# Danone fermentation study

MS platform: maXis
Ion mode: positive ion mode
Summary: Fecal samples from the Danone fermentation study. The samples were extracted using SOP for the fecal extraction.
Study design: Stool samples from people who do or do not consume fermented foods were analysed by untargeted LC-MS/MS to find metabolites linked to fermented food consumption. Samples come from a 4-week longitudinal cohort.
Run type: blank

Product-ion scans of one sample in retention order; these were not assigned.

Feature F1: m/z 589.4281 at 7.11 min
80.944, 5; 118.093, 4; 130.078, 6; 274.904, 5; 278.853, 5; 337.099, 7; 372.190, 7; 439.822, 4; 471.302, 5; 589.429, 100

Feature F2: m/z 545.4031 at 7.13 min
153.083, 8; 154.993, 8; 202.149, 6; 235.134, 5; 271.157, 6; 315.167, 9; 337.113, 8; 451.059, 9; 519.508, 6; 545.401, 100

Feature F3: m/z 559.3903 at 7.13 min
139.059, 74; 164.933, 58; 181.081, 82; 243.282, 66; 277.116, 63; 296.875, 68; 337.312, 82; 417.091, 61; 477.053, 82; 556.422, 100

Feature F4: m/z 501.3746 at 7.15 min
101.058, 7; 121.031, 8; 155.146, 7; 170.938, 8; 202.892, 7; 266.882, 7; 310.848, 7; 388.446, 7; 432.930, 7; 501.377, 100

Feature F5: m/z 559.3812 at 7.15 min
90.983, 12; 133.067, 7; 214.875, 9; 241.170, 11; 262.907, 9; 338.116, 8; 348.114, 11; 353.229, 8; 374.876, 8; 559.378, 100

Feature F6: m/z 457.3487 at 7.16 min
140.067, 12; 159.114, 7; 175.093, 7; 260.914, 8; 261.129, 7; 284.293, 8; 300.176, 11; 337.107, 21; 386.902, 10; 457.348, 100

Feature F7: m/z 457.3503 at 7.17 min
140.965, 8; 142.944, 9; 261.112, 4; 275.243, 5; 337.097, 14; 418.074, 4; 450.779, 4; 455.284, 5; 455.811, 5; 457.350, 100

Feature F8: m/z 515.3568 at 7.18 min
101.060, 6; 175.139, 6; 229.118, 8; 251.045, 6; 307.050, 6; 307.107, 9; 337.097, 16; 346.892, 9; 373.888, 7; 515.355, 100

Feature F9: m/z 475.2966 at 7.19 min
251.043, 32; 252.050, 27; 307.107, 42; 363.172, 65; 364.181, 13; 419.236, 100; 420.226, 10; 472.320, 12; 473.328, 10; 475.300, 87

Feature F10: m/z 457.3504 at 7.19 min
142.946, 9; 148.119, 7; 181.049, 6; 262.908, 10; 273.036, 5; 277.023, 6; 337.107, 12; 339.108, 5; 455.345, 5; 457.350, 100

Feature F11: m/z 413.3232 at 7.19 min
149.053, 21; 257.109, 9; 312.231, 5; 328.797, 6; 332.867, 7; 373.007, 6; 390.863, 9; 395.291, 8; 411.474, 8; 413.326, 100

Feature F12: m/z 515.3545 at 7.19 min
136.923, 6; 251.045, 14; 335.928, 7; 337.099, 10; 363.160, 10; 419.231, 5; 456.947, 5; 461.225, 5; 475.293, 7; 515.358, 100

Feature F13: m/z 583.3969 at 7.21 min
81.067, 8; 117.091, 6; 131.071, 8; 165.035, 8; 175.132, 8; 186.120, 13; 227.119, 8; 337.110, 8; 580.880, 6; 583.391, 100

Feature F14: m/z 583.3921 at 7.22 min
99.081, 4; 117.088, 11; 215.151, 4; 283.254, 4; 365.132, 6; 572.407, 5; 572.915, 5; 573.411, 6; 581.270, 7; 583.397, 100

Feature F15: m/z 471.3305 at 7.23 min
149.065, 6; 245.181, 5; 251.046, 21; 350.906, 6; 356.818, 7; 363.176, 20; 419.198, 7; 468.434, 6; 469.299, 8; 471.324, 100

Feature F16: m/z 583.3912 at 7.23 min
128.944, 8; 133.090, 9; 175.137, 8; 215.148, 15; 264.190, 9; 302.207, 7; 313.085, 9; 365.140, 15; 476.954, 8; 583.392, 100

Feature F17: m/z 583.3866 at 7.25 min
131.084, 6; 142.951, 6; 175.045, 5; 199.134, 7; 244.164, 6; 306.994, 5; 328.865, 6; 337.110, 11; 462.778, 5; 583.394, 100

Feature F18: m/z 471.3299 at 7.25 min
142.944, 12; 267.028, 7; 307.111, 19; 327.265, 6; 338.973, 6; 363.166, 10; 419.241, 12; 468.445, 9; 469.447, 7; 471.326, 100

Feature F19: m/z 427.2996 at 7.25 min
134.151, 11; 247.200, 7; 324.339, 7; 331.015, 8; 346.822, 6; 354.352, 8; 366.160, 7; 385.004, 10; 407.057, 7; 427.305, 100

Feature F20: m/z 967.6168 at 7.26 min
240.102, 7; 497.159, 6; 532.271, 7; 554.706, 5; 560.742, 5; 601.232, 6; 863.567, 7; 921.604, 11; 963.654, 7; 967.622, 100

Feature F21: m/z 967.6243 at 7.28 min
118.093, 5; 299.065, 4; 445.099, 6; 656.650, 5; 921.539, 5; 921.614, 16; 922.611, 6; 929.524, 8; 963.669, 12; 967.615, 100

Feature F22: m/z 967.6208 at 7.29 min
246.866, 3; 283.818, 4; 284.860, 3; 325.198, 4; 921.624, 11; 962.659, 4; 963.654, 6; 963.693, 4; 964.683, 3; 967.620, 100

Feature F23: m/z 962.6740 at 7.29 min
87.043, 88; 203.094, 68; 302.896, 61; 387.253, 73; 425.284, 61; 526.779, 85; 921.631, 100; 922.605, 73; 942.453, 73; 960.350, 63

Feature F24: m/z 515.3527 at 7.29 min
140.066, 6; 142.028, 7; 142.951, 6; 223.130, 8; 337.107, 11; 343.286, 9; 508.448, 7; 508.934, 6; 513.488, 6; 515.357, 100

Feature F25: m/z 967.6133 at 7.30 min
87.042, 6; 119.955, 3; 209.107, 5; 502.835, 4; 921.620, 5; 922.624, 10; 962.668, 5; 963.667, 8; 964.666, 7; 967.615, 100

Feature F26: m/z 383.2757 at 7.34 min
136.144, 8; 164.928, 9; 284.892, 17; 310.866, 5; 371.708, 6; 381.224, 5; 381.320, 6; 383.275, 100

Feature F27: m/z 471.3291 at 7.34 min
120.967, 6; 145.086, 5; 175.015, 6; 205.011, 5; 233.174, 5; 369.365, 6; 423.331, 5; 469.275, 5; 469.327, 6; 471.327, 100

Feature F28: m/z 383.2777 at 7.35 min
121.027, 4; 128.953, 4; 142.945, 7; 147.081, 4; 164.933, 4; 284.887, 6; 296.878, 5; 353.839, 4; 381.259, 4; 383.281, 100

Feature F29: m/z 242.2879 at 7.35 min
85.100, 56; 99.117, 29; 109.097, 23; 142.944, 100; 164.912, 33; 175.995, 31; 176.947, 24; 225.024, 33

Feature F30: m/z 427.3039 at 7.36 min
133.984, 6; 145.988, 4; 311.290, 4; 354.353, 5; 371.152, 5; 381.328, 5; 402.839, 4; 411.271, 6; 425.292, 14; 427.302, 100

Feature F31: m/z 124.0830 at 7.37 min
77.042, 5; 124.085, 100

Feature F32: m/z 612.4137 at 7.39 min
117.091, 16; 186.127, 10; 216.147, 6; 229.017, 6; 318.986, 6; 369.760, 7; 604.419, 6; 609.365, 6; 610.610, 7; 612.419, 100

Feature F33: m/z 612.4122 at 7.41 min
175.130, 10; 186.124, 8; 244.176, 7; 287.067, 7; 300.905, 7; 337.106, 11; 349.256, 6; 447.276, 9; 563.355, 7; 612.413, 100

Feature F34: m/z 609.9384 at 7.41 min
117.090, 100; 157.101, 32; 186.133, 36; 261.161, 28; 302.195, 25; 308.299, 24; 360.252, 24; 599.474, 27; 602.425, 26; 609.940, 37

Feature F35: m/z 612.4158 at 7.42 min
101.098, 5; 107.966, 4; 117.091, 12; 119.104, 3; 175.132, 9; 404.970, 4; 416.853, 4; 505.327, 4; 609.937, 9; 612.416, 100

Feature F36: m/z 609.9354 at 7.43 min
171.122, 59; 302.712, 73; 344.820, 65; 390.786, 59; 407.291, 65; 416.319, 92; 439.207, 65; 447.107, 62; 590.865, 100; 607.616, 62

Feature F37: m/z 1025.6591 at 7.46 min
87.044, 14; 284.882, 7; 337.101, 9; 463.255, 7; 489.716, 8; 979.630, 7; 979.676, 14; 1003.708, 8; 1004.223, 8; 1025.651, 100

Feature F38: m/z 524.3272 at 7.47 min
81.031, 14; 87.045, 24; 96.091, 10; 122.922, 11; 241.098, 13; 345.722, 10; 464.087, 12; 501.329, 10; 522.597, 100; 524.326, 91

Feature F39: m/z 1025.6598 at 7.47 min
145.089, 8; 337.099, 9; 920.994, 7; 922.619, 7; 979.658, 21; 980.650, 10; 1017.897, 6; 1021.711, 25; 1022.709, 7; 1025.662, 100

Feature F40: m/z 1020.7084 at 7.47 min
87.044, 80; 261.169, 52; 333.221, 29; 337.115, 29; 530.758, 29; 634.709, 30; 707.340, 30; 979.647, 70; 980.672, 40; 1020.701, 100

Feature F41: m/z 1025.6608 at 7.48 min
87.045, 6; 118.099, 8; 337.102, 5; 457.236, 5; 532.308, 6; 979.646, 14; 980.653, 5; 1021.539, 5; 1021.710, 10; 1025.665, 100

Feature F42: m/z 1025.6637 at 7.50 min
337.111, 7; 365.137, 13; 836.480, 6; 860.442, 8; 921.604, 6; 979.641, 6; 1021.746, 10; 1022.678, 7; 1022.728, 9; 1025.658, 100

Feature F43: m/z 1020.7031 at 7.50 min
87.045, 100; 117.961, 22; 142.944, 21; 218.923, 17; 284.194, 17; 363.735, 19; 519.120, 16; 979.657, 20; 980.663, 23; 1020.715, 44

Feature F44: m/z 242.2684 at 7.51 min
85.100, 100; 142.948, 39; 176.907, 21

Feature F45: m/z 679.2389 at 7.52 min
113.101, 3; 142.944, 3; 275.838, 4; 337.104, 76; 338.109, 8; 339.107, 4; 365.038, 6; 365.134, 100; 366.140, 21; 677.419, 5

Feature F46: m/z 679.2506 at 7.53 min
337.103, 45; 338.111, 7; 365.072, 3; 365.097, 5; 365.136, 100; 366.138, 21; 367.143, 3; 631.411, 2; 675.461, 2; 677.419, 3

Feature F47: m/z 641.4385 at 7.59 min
117.090, 32; 175.134, 11; 215.148, 19; 266.869, 9; 365.127, 15; 576.014, 10; 638.423, 11; 639.475, 10; 639.610, 12; 641.437, 100

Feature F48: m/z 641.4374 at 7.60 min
113.128, 4; 117.090, 14; 133.088, 5; 175.130, 8; 233.176, 8; 244.163, 5; 337.102, 6; 638.961, 5; 639.462, 7; 641.435, 100

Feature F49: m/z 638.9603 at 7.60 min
81.030, 38; 87.047, 38; 112.992, 37; 117.097, 43; 135.116, 36; 175.130, 51; 215.144, 100; 283.260, 36; 568.675, 43; 630.971, 90

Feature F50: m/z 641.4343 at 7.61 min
117.091, 7; 175.132, 6; 186.118, 5; 233.172, 4; 244.167, 5; 365.137, 5; 604.419, 4; 638.958, 17; 639.466, 9; 641.430, 100

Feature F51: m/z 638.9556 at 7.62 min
115.071, 16; 117.090, 100; 164.932, 16; 175.135, 21; 215.148, 19; 261.705, 17; 311.299, 21; 312.301, 16; 337.102, 41; 638.954, 79

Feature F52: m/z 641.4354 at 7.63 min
117.087, 6; 186.125, 10; 215.145, 16; 233.176, 4; 244.169, 4; 389.243, 3; 630.438, 6; 630.953, 5; 639.460, 10; 641.431, 100

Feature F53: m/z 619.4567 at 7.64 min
99.079, 14; 117.089, 100; 118.097, 24; 174.993, 9; 175.133, 30; 204.155, 15; 233.172, 32; 262.181, 14; 291.167, 11; 291.219, 23

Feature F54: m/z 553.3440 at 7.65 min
87.044, 23; 145.080, 8; 150.170, 7; 200.119, 8; 337.089, 8; 437.713, 7; 550.626, 36; 551.373, 11; 551.630, 16; 553.345, 100

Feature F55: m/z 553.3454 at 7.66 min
87.043, 26; 142.944, 11; 286.002, 7; 355.065, 7; 530.255, 9; 530.356, 7; 550.621, 30; 550.869, 28; 551.632, 12; 553.343, 100

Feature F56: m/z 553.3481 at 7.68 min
87.043, 24; 117.089, 9; 320.225, 7; 337.100, 23; 338.121, 7; 371.098, 8; 530.347, 12; 550.622, 57; 551.623, 12; 553.347, 100

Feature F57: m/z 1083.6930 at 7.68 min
145.089, 5; 233.171, 7; 337.107, 8; 368.813, 4; 444.761, 4; 513.299, 5; 1038.717, 7; 1070.610, 6; 1080.759, 5; 1083.705, 100

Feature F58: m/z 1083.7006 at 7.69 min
241.107, 8; 348.168, 7; 349.262, 8; 354.782, 7; 395.206, 8; 1037.702, 11; 1079.749, 13; 1080.763, 11; 1081.236, 7; 1083.710, 100

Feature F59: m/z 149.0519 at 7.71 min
105.033, 100; 106.043, 18; 125.005, 15

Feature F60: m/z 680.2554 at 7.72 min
164.920, 3; 243.097, 5; 284.904, 3; 337.105, 44; 338.105, 7; 339.112, 4; 365.135, 100; 366.141, 21; 367.143, 9; 677.418, 4
